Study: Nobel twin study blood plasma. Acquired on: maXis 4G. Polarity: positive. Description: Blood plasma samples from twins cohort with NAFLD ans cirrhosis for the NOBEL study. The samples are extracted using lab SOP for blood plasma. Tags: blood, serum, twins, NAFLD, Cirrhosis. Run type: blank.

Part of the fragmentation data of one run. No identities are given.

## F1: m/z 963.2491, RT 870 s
(149.045; 45),(167.056; 37),(221.083; 20),(225.043; 50),(239.095; 78),(281.053; 34),(282.050; 16),(283.029; 16)
(285.012; 18),(299.062; 100),(300.067; 23),(301.061; 15),(355.070; 56),(356.071; 17),(359.028; 50),(360.028; 16)
(361.026; 16),(429.090; 67),(430.087; 27),(503.111; 39),(504.108; 18),(505.115; 15)

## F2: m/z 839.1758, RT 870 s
(146.980; 12),(148.071; 14),(175.035; 11),(224.065; 11),(225.043; 35),(266.997; 10),(299.061; 17),(301.056; 12)
(355.085; 12),(356.067; 11),(357.063; 14),(359.039; 14),(371.102; 25),(372.103; 29),(373.099; 27),(447.118; 13)
(652.605; 14),(653.608; 21),(835.656; 34),(836.040; 12),(836.679; 30),(839.181; 100)

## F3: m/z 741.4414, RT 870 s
(119.957; 3),(155.031; 3),(167.057; 5),(213.076; 4),(218.921; 4),(226.935; 4),(227.126; 4),(230.032; 5)
(237.105; 6),(240.102; 5),(266.997; 5),(268.863; 4),(281.050; 6),(286.990; 5),(307.209; 3),(353.088; 3)
(358.078; 3),(491.261; 4),(620.719; 4),(685.443; 16),(738.581; 5),(741.444; 100)

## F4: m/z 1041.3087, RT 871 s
(149.043; 34),(167.056; 25),(194.081; 19),(207.032; 27),(207.103; 19),(223.063; 22),(225.043; 61),(239.094; 22)
(285.011; 27),(299.061; 59),(300.064; 25),(355.071; 68),(356.074; 43),(359.031; 87),(361.023; 21),(371.104; 100)
(372.104; 49),(373.098; 23),(429.102; 60),(445.124; 45),(504.103; 20),(914.202; 25)

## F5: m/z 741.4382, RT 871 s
(121.067; 4),(147.003; 4),(169.083; 3),(190.922; 3),(191.898; 4),(209.088; 4),(229.043; 5),(234.991; 4)
(261.147; 3),(281.058; 5),(292.222; 3),(340.888; 4),(350.221; 4),(350.809; 4),(359.034; 3),(377.048; 4)
(497.317; 4),(504.114; 6),(536.012; 4),(597.321; 4),(685.423; 6),(741.440; 100)

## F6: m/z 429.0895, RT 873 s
(80.948; 14),(90.981; 22),(123.040; 20),(123.077; 18),(134.070; 15),(140.066; 14),(159.116; 21),(167.056; 22)
(190.902; 47),(237.119; 24),(245.118; 15),(262.061; 18),(297.126; 16),(325.099; 14),(334.136; 14),(341.277; 24)
(357.169; 16),(359.046; 14),(360.018; 20),(427.220; 14),(427.303; 100),(429.089; 25)

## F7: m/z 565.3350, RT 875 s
(90.976; 2),(136.075; 2),(184.067; 3),(184.887; 4),(190.921; 2),(217.128; 2),(226.956; 3),(265.729; 2)
(282.282; 5),(287.107; 2),(299.293; 2),(310.309; 6),(311.294; 2),(316.191; 2),(345.766; 2),(355.172; 2)
(397.122; 2),(398.981; 2),(415.140; 2),(499.250; 2),(563.320; 4),(565.336; 100)

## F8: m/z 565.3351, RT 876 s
(80.950; 5),(90.975; 4),(132.992; 4),(154.135; 3),(158.962; 3),(168.991; 3),(190.903; 3),(192.017; 3)
(226.954; 5),(251.128; 4),(277.109; 3),(282.249; 4),(282.281; 12),(285.918; 3),(286.025; 3),(299.315; 5)
(310.310; 12),(411.123; 3),(521.997; 3),(533.298; 3),(562.520; 4),(565.333; 100)

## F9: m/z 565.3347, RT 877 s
(80.949; 2),(90.979; 4),(110.034; 3),(158.966; 4),(184.887; 3),(207.018; 2),(223.096; 2),(226.947; 4)
(279.166; 2),(282.277; 4),(283.283; 2),(284.826; 2),(310.307; 12),(342.773; 3),(428.743; 2),(519.328; 3)
(528.617; 3),(562.251; 2),(563.053; 4),(563.320; 2),(563.458; 2),(565.338; 100)

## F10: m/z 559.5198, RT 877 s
(90.977; 5),(121.065; 4),(126.052; 3),(158.962; 6),(179.107; 4),(184.887; 5),(195.023; 3),(218.921; 3)
(221.123; 4),(224.880; 4),(225.043; 4),(226.951; 5),(227.958; 4),(261.173; 4),(276.874; 3),(369.029; 4)
(372.726; 4),(391.068; 5),(405.199; 4),(433.174; 5),(441.219; 4),(559.517; 100)

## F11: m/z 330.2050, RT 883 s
(83.059; 14),(91.054; 20),(124.089; 53),(148.088; 18),(165.116; 49),(166.103; 18),(202.905; 7),(207.078; 13)
(207.125; 100),(208.127; 23),(218.864; 23),(230.141; 9),(230.873; 10),(240.271; 10),(245.891; 8),(248.150; 8)
(263.052; 7),(265.877; 7),(268.847; 8),(286.879; 8),(289.157; 12),(328.320; 10)

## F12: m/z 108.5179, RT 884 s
(79.000; 18),(79.937; 5),(80.940; 5),(86.942; 4),(87.004; 4),(88.005; 71),(89.004; 8),(93.957; 10)
(96.009; 8),(97.010; 99),(98.013; 52),(98.934; 4),(100.011; 5),(105.017; 4),(106.015; 100),(107.015; 27)

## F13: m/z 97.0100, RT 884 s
(78.998; 17),(86.007; 11),(87.990; 6),(88.005; 21),(95.010; 8),(97.012; 100)

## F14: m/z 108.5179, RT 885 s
(75.945; 4),(78.999; 17),(79.996; 4),(86.005; 4),(87.006; 9),(88.005; 70),(89.003; 9),(90.940; 4)
(91.941; 4),(93.956; 3),(95.011; 4),(95.983; 3),(96.009; 5),(97.009; 86),(98.013; 80),(99.946; 3)
(100.011; 6),(105.983; 5),(106.015; 100)

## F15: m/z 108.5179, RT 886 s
(75.946; 6),(78.999; 18),(79.995; 3),(84.002; 5),(86.007; 12),(87.003; 16),(88.005; 46),(89.007; 14)
(89.950; 3),(90.006; 3),(93.955; 6),(95.012; 7),(96.010; 29),(97.010; 91),(98.013; 100),(98.995; 3)
(101.011; 3),(105.013; 6),(106.015; 78),(107.015; 22)

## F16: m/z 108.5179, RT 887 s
(77.001; 3),(77.999; 15),(86.007; 20),(87.004; 100),(88.004; 12),(95.012; 27),(96.009; 88),(97.010; 25)
(98.014; 91),(99.014; 4),(100.012; 2),(104.019; 2),(105.015; 13),(106.015; 16)

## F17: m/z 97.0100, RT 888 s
(76.002; 10),(77.999; 9),(82.996; 9),(85.007; 17),(86.007; 26),(86.921; 11),(87.005; 100),(88.003; 32)
(90.946; 8),(93.009; 12),(94.013; 13),(95.011; 69),(97.010; 77)

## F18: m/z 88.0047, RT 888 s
(76.933; 9),(78.000; 21),(83.999; 8),(85.012; 6),(86.007; 100),(88.003; 13)

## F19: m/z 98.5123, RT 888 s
(77.999; 15),(79.000; 5),(82.997; 3),(86.007; 3),(87.005; 100),(88.005; 22),(88.024; 3),(90.948; 2)
(95.012; 3),(96.010; 80),(97.010; 51)

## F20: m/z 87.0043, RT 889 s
(85.024; 87),(87.005; 100)

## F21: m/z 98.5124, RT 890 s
(78.000; 15),(78.999; 2),(82.996; 3),(86.007; 4),(87.005; 100),(88.005; 9),(88.024; 2),(95.013; 4)
(96.010; 85),(97.010; 20)

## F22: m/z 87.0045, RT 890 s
(78.000; 13),(79.001; 11),(79.942; 12),(81.997; 13),(85.015; 13),(87.005; 100)

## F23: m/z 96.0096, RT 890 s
(85.007; 13),(86.008; 13),(87.004; 100),(94.011; 16),(96.010; 21)

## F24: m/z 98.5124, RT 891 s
(77.999; 11),(82.997; 4),(86.007; 3),(87.004; 100),(88.005; 7),(90.947; 2),(95.012; 3),(96.010; 88)
(97.010; 11)

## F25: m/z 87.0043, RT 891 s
(77.997; 7),(83.943; 7),(83.973; 6),(84.011; 9),(87.004; 100)

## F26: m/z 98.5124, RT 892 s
(77.999; 13),(82.996; 3),(86.007; 4),(87.004; 100),(88.005; 4),(95.012; 3),(96.010; 83),(97.010; 7)

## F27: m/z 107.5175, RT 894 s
(77.000; 22),(77.998; 12),(79.018; 9),(82.993; 11),(86.009; 92),(87.004; 100),(88.007; 8),(88.932; 81)
(89.938; 9),(90.902; 10),(90.947; 8),(95.012; 56),(95.031; 11),(96.011; 51),(97.010; 18),(97.024; 13)
(97.994; 13),(102.041; 12),(105.000; 8),(105.017; 10),(105.039; 32),(105.937; 9)

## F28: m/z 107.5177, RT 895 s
(78.000; 6),(78.999; 11),(86.007; 54),(87.004; 100),(88.932; 57),(89.029; 11),(89.939; 20),(90.902; 5)
(93.022; 20),(94.992; 9),(95.015; 30),(95.030; 11),(95.968; 7),(96.010; 48),(97.009; 19),(97.026; 10)
(97.967; 7),(98.949; 6),(99.015; 8),(104.022; 7),(105.016; 24),(106.014; 8)

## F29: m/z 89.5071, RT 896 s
(77.999; 17),(79.017; 3),(82.997; 2),(85.023; 4),(86.007; 4),(87.005; 100)

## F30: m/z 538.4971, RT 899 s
(95.063; 18),(198.888; 15),(227.928; 17),(247.933; 21),(283.804; 17),(413.934; 23),(448.308; 18),(453.943; 26)
(454.070; 24),(456.257; 17),(461.292; 16),(465.248; 18),(471.789; 18),(477.750; 21),(480.486; 100),(489.501; 60)
(498.486; 49),(498.999; 34),(502.734; 18),(507.497; 91),(508.009; 30),(516.509; 20)

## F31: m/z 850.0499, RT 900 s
(84.960; 4),(245.939; 5),(246.922; 6),(248.927; 5),(319.927; 11),(359.952; 5),(411.934; 6),(431.951; 5)
(451.949; 5),(543.952; 7),(554.015; 4),(558.377; 5),(563.967; 7),(583.975; 6),(675.989; 11),(716.630; 4)
(716.933; 4),(768.658; 4),(808.002; 100),(809.000; 18),(831.379; 4),(850.046; 55)

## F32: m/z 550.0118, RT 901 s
(93.014; 4),(95.011; 8),(113.964; 4),(115.959; 21),(116.963; 4),(133.971; 16),(471.001; 4),(497.036; 3)
(508.990; 6),(519.002; 4),(525.989; 13),(526.993; 100),(527.495; 17),(527.997; 5),(529.503; 4),(537.004; 4)
(537.996; 9),(538.500; 54),(538.998; 18),(539.503; 15),(540.508; 8),(541.004; 4)
